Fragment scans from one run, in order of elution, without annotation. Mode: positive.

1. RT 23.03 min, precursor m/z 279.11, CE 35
263.20 12%
262.13 92%
261.49 27%
234.80 16%
207.08 1%
205.08 1%
181.09 5%
180.00 100%
164.09 3%
162.94 39%
162.30 3%
145.07 21%
144.38 1%
126.97 2%
99.08 1%
98.07 2%
84.93 3%

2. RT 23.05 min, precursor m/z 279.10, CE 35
263.16 11%
262.17 98%
261.51 14%
260.09 1%
244.12 1%
237.11 1%
235.96 2%
234.87 19%
230.71 2%
181.14 4%
180.05 100%
163.94 3%
162.86 42%
144.95 19%
127.09 3%
99.14 1%
98.11 2%
84.97 2%

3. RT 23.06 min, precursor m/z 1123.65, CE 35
1107.66 5%
1106.62 15%
1105.66 23%
1096.59 3%
1095.72 3%
1067.63 19%
1066.62 64%
1065.57 100%
1039.74 2%
1038.67 3%
1037.67 4%
996.65 2%
995.56 5%
994.56 9%
948.65 1%
898.61 2%
864.52 2%
863.42 3%

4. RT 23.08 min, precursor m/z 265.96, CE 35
249.06 100%
215.31 1%
202.01 1%

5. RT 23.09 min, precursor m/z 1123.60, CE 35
1107.79 4%
1106.66 14%
1105.70 21%
1096.67 2%
1095.60 4%
1067.76 18%
1066.66 62%
1065.64 100%
1061.74 1%
1038.72 3%
1037.66 3%
996.54 2%
995.54 4%
994.63 6%
949.77 1%
948.60 1%
898.49 2%
863.47 2%

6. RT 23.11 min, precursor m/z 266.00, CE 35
249.10 100%
215.30 1%

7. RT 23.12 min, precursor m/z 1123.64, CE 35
1107.79 7%
1106.67 16%
1105.68 26%
1096.72 1%
1095.69 3%
1067.66 20%
1066.66 64%
1065.64 100%
1061.64 1%
1038.64 4%
1037.66 2%
996.68 1%
995.65 5%
994.59 7%
898.63 2%
881.65 1%
864.62 3%
863.55 3%

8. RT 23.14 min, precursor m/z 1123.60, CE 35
1107.67 4%
1106.67 16%
1105.63 22%
1096.62 2%
1095.54 3%
1067.72 18%
1066.60 66%
1065.61 100%
1061.71 2%
1039.65 1%
1038.61 3%
1037.58 4%
995.59 3%
994.57 7%
949.82 1%
898.64 1%
864.51 1%
863.53 2%

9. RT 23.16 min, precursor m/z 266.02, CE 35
249.09 100%

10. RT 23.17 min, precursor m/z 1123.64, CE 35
1107.75 5%
1106.65 15%
1105.62 27%
1096.67 2%
1095.67 2%
1095.00 1%
1067.62 22%
1066.62 64%
1065.60 100%
1062.60 1%
1061.65 2%
1038.66 3%
1037.57 3%
995.61 4%
994.60 7%
948.75 2%
864.45 2%
863.47 3%

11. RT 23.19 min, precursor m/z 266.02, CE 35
251.14 1%
249.08 100%

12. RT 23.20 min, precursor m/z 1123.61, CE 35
1107.63 5%
1106.61 13%
1105.57 22%
1097.73 1%
1096.57 2%
1095.62 3%
1067.72 17%
1066.64 56%
1065.62 100%
1061.74 1%
1038.81 2%
1037.67 3%
996.67 1%
995.68 5%
994.58 6%
948.64 1%
898.64 2%
863.45 2%

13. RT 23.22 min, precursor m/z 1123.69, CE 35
1107.70 5%
1106.70 15%
1105.62 26%
1097.67 1%
1096.62 2%
1095.67 3%
1067.67 19%
1066.63 57%
1065.63 100%
1061.70 1%
1038.69 3%
1037.70 4%
995.63 6%
994.59 7%
899.52 1%
898.54 2%
864.50 2%
863.49 2%

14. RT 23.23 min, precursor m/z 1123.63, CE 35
1107.70 4%
1106.61 14%
1105.61 23%
1096.62 1%
1095.63 4%
1067.62 18%
1066.62 60%
1065.59 100%
1061.74 2%
1038.75 2%
1037.63 2%
996.51 1%
995.67 4%
994.57 8%
948.61 1%
898.52 2%
864.38 1%
863.46 3%

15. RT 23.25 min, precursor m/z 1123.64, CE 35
1107.66 4%
1106.71 14%
1105.72 24%
1096.73 2%
1095.45 4%
1067.58 18%
1066.59 60%
1065.59 100%
1038.66 3%
1037.61 4%
995.63 4%
994.58 7%
976.73 1%
899.68 1%
898.41 2%
883.87 1%
864.38 2%
863.44 2%

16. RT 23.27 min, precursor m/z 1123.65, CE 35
1107.71 5%
1106.67 16%
1105.66 22%
1096.67 3%
1095.72 2%
1067.71 19%
1066.62 65%
1065.60 100%
1061.81 2%
1039.67 1%
1038.60 2%
1037.66 3%
996.73 1%
995.56 5%
994.60 7%
898.56 2%
864.55 1%
863.51 2%

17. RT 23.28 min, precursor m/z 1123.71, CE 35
1107.67 5%
1106.67 16%
1105.69 23%
1097.82 1%
1096.70 3%
1095.62 3%
1067.65 19%
1066.64 64%
1065.62 100%
1061.78 2%
1038.51 2%
1037.50 3%
996.62 1%
995.53 5%
994.56 7%
948.56 2%
898.50 1%
863.51 3%

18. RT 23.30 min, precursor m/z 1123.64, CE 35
1107.67 3%
1106.68 14%
1105.64 23%
1096.65 3%
1095.65 3%
1067.70 17%
1066.64 60%
1065.65 100%
1038.72 2%
1037.70 4%
995.63 3%
994.52 7%
948.73 1%
898.67 2%
864.61 1%
863.57 3%

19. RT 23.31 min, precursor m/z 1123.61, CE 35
1107.63 6%
1106.64 16%
1105.65 25%
1096.71 2%
1095.62 3%
1067.64 19%
1066.59 62%
1065.60 100%
1061.76 2%
1038.67 2%
1037.65 4%
995.58 4%
994.58 8%
949.73 1%
948.66 2%
898.61 2%
863.75 2%

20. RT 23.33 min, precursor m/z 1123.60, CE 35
1107.66 5%
1106.63 19%
1105.64 23%
1096.49 2%
1095.37 4%
1067.71 21%
1066.60 60%
1065.55 100%
1061.75 2%
1039.01 2%
1037.56 4%
996.70 1%
995.55 4%
994.54 8%
948.57 2%
898.59 2%
864.42 2%
863.45 3%

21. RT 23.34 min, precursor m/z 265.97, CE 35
249.14 100%

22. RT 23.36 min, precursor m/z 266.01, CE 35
249.04 100%

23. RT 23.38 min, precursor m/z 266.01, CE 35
249.05 100%

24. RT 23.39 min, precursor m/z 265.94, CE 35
249.10 100%

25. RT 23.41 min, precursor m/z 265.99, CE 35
249.11 100%

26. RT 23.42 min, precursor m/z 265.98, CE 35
249.22 100%
248.59 7%

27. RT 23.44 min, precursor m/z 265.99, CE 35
249.09 100%
225.88 2%

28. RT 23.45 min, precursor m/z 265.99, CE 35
249.01 100%
245.13 1%

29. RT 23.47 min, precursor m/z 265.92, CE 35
249.08 100%

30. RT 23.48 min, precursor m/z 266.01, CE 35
249.07 100%

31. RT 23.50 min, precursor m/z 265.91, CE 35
249.03 100%
219.09 1%

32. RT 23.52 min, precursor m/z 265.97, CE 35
249.07 100%

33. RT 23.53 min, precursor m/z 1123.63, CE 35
1107.68 6%
1106.65 14%
1105.65 22%
1096.64 2%
1095.65 3%
1067.70 19%
1066.60 62%
1065.59 100%
1038.56 2%
1037.55 4%
995.66 3%
994.65 8%
948.66 1%
898.47 2%
863.64 2%

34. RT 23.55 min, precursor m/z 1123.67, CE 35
1107.72 5%
1106.66 15%
1105.67 24%
1096.65 2%
1095.54 4%
1067.72 19%
1066.64 62%
1065.68 100%
1062.78 1%
1061.69 2%
1038.56 2%
1037.62 4%
996.73 2%
995.67 5%
994.64 7%
948.67 1%
898.58 1%
863.49 3%

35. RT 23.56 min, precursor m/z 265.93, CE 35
249.05 100%

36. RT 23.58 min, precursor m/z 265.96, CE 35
249.15 100%

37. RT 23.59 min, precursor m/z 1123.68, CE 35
1107.79 5%
1106.62 17%
1105.59 22%
1097.72 1%
1096.65 2%
1095.52 5%
1067.75 21%
1066.63 56%
1065.59 100%
1061.75 2%
1038.75 2%
1037.64 4%
995.56 4%
994.62 7%
898.68 2%
864.45 2%
863.41 2%

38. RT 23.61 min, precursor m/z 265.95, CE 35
249.08 100%

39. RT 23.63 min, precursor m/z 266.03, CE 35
249.10 100%
244.54 1%

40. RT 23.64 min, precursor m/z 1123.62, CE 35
1107.65 3%
1106.63 17%
1105.59 26%
1096.61 2%
1095.49 4%
1067.70 20%
1066.62 64%
1065.61 100%
1061.81 2%
1038.70 3%
1037.61 4%
996.72 1%
995.57 4%
994.56 8%
948.58 1%
898.49 2%
864.62 2%
863.53 3%

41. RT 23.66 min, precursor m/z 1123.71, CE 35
1107.67 5%
1106.65 14%
1105.64 22%
1096.67 2%
1095.66 3%
1067.62 17%
1066.63 58%
1065.64 100%
1061.63 2%
1038.59 2%
1037.61 3%
996.66 2%
995.55 4%
994.56 7%
899.55 1%
898.66 1%
864.53 1%
863.43 3%

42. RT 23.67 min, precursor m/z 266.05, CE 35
249.01 100%

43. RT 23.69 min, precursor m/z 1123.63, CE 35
1107.78 4%
1106.63 16%
1105.73 27%
1096.75 3%
1095.68 3%
1067.71 19%
1066.64 58%
1065.63 100%
1038.71 3%
1037.58 3%
996.54 2%
995.56 5%
994.65 6%
948.89 2%
898.60 2%
864.58 2%
863.53 2%
767.79 2%

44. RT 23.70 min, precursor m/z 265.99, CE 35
249.02 100%

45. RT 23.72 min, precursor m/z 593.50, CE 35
584.43 14%
582.69 7%
581.46 16%
571.11 17%
568.82 8%
567.43 6%
566.48 100%
565.51 7%
553.09 10%
485.27 8%
484.32 17%
466.40 6%
423.33 7%
364.71 12%
347.23 6%
342.42 12%
245.12 14%
216.99 12%

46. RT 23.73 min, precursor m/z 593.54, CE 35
584.50 10%
581.45 5%
580.11 10%
577.70 13%
571.12 12%
568.11 24%
567.25 21%
566.47 100%
565.29 7%
563.05 8%
552.84 8%
521.39 5%
484.42 15%
364.74 14%
355.70 7%
333.25 7%
245.06 21%
217.10 15%

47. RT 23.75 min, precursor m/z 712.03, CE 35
700.62 7%
699.59 8%
698.93 7%
695.90 6%
693.06 5%
692.17 11%
688.99 4%
688.34 4%
685.52 61%
684.84 9%
681.76 6%
663.26 100%
659.73 13%
652.01 9%
651.18 49%
638.86 5%
638.01 17%
484.31 8%

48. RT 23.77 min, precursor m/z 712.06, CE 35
701.00 8%
699.60 14%
696.44 7%
691.52 8%
688.29 17%
686.14 6%
685.37 69%
681.64 12%
678.36 9%
664.45 8%
663.17 100%
661.58 8%
659.32 7%
651.91 23%
651.10 30%
637.97 16%
548.91 7%
245.08 6%

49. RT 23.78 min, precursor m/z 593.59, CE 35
584.53 25%
581.65 19%
580.26 21%
577.39 12%
571.55 13%
570.57 9%
568.35 8%
567.21 32%
566.45 100%
484.26 30%
364.87 15%
356.36 7%
355.60 7%
347.44 11%
342.09 11%
245.13 33%
217.08 20%
181.08 8%

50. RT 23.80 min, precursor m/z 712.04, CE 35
700.56 5%
699.53 17%
696.12 18%
693.11 7%
692.16 13%
689.35 9%
686.63 6%
685.86 24%
685.13 58%
681.76 9%
664.26 12%
663.23 100%
659.88 23%
651.20 48%
638.31 13%
637.62 7%
548.90 7%
484.32 5%

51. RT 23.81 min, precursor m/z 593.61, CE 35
584.59 23%
582.66 9%
580.30 11%
572.30 9%
571.33 18%
568.40 10%
567.12 29%
566.35 100%
552.78 12%
484.35 28%
466.28 8%
364.89 18%
356.17 8%
347.54 11%
342.14 10%
245.13 32%
217.21 16%
181.19 8%

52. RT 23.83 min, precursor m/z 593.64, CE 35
585.07 4%
584.44 20%
581.96 17%
580.34 13%
578.73 6%
571.48 5%
568.53 14%
566.62 100%
563.22 5%
484.34 19%
466.20 5%
364.77 6%
355.75 7%
351.09 5%
341.97 9%
333.12 6%
245.05 27%
217.15 16%

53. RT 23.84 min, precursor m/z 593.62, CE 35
585.07 8%
584.46 11%
583.72 9%
583.02 6%
579.53 8%
577.69 7%
568.07 11%
566.57 100%
549.77 10%
484.36 15%
364.88 9%
355.86 12%
347.37 6%
342.50 12%
246.00 8%
245.02 28%
217.09 15%
185.15 7%

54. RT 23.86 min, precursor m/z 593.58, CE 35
585.14 5%
584.43 20%
581.77 8%
573.36 5%
571.39 9%
569.24 7%
567.29 8%
566.53 100%
485.24 4%
484.28 15%
364.67 8%
355.86 10%
346.95 5%
342.38 6%
338.05 4%
245.08 19%
217.03 12%
181.18 7%

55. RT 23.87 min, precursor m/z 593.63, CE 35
584.39 12%
581.82 15%
577.13 6%
573.64 10%
571.95 11%
571.07 15%
568.38 11%
566.64 100%
565.80 19%
562.57 6%
484.27 18%
467.40 7%
364.65 15%
356.00 12%
346.97 16%
341.94 8%
245.12 34%
217.05 16%

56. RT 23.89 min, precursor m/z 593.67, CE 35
585.08 6%
584.27 12%
581.95 9%
580.76 3%
577.05 8%
571.35 7%
569.03 7%
568.18 4%
567.33 14%
566.47 100%
565.83 8%
485.36 4%
484.33 9%
364.71 13%
355.86 5%
342.41 7%
245.04 20%
217.13 15%

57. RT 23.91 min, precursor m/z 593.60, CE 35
585.31 9%
584.34 40%
582.84 10%
581.23 11%
579.78 12%
569.26 16%
567.13 23%
566.44 100%
565.82 14%
563.27 11%
549.69 8%
521.34 10%
484.35 22%
364.75 13%
341.92 12%
333.09 12%
245.14 41%
217.13 11%

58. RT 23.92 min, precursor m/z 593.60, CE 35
584.64 25%
583.75 16%
581.65 6%
577.30 9%
573.22 6%
571.40 15%
569.29 9%
568.10 27%
566.53 100%
553.94 7%
552.59 15%
484.29 16%
364.69 17%
355.59 9%
341.86 8%
338.32 8%
245.04 27%
217.16 12%

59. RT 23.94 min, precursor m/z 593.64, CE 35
584.61 7%
582.20 9%
581.56 22%
570.73 7%
569.44 8%
568.64 7%
567.40 23%
566.40 100%
565.42 12%
549.98 8%
484.33 13%
364.83 12%
355.67 8%
347.05 7%
342.30 15%
244.99 35%
217.10 23%
181.13 8%

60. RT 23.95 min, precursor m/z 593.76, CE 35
584.90 7%
584.27 33%
583.57 23%
581.76 16%
580.65 12%
577.34 6%
568.00 26%
566.50 100%
564.98 8%
521.33 11%
484.28 15%
466.25 7%
364.75 11%
355.69 11%
346.98 11%
324.08 8%
244.94 35%
217.07 10%

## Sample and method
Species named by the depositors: Lotus japonicus
MS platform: LTQ-FT (Thermo Fisher Scientific)
This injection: ecotype: B-129; organism: Lotus japonicus; tissue: leaf
Dataset: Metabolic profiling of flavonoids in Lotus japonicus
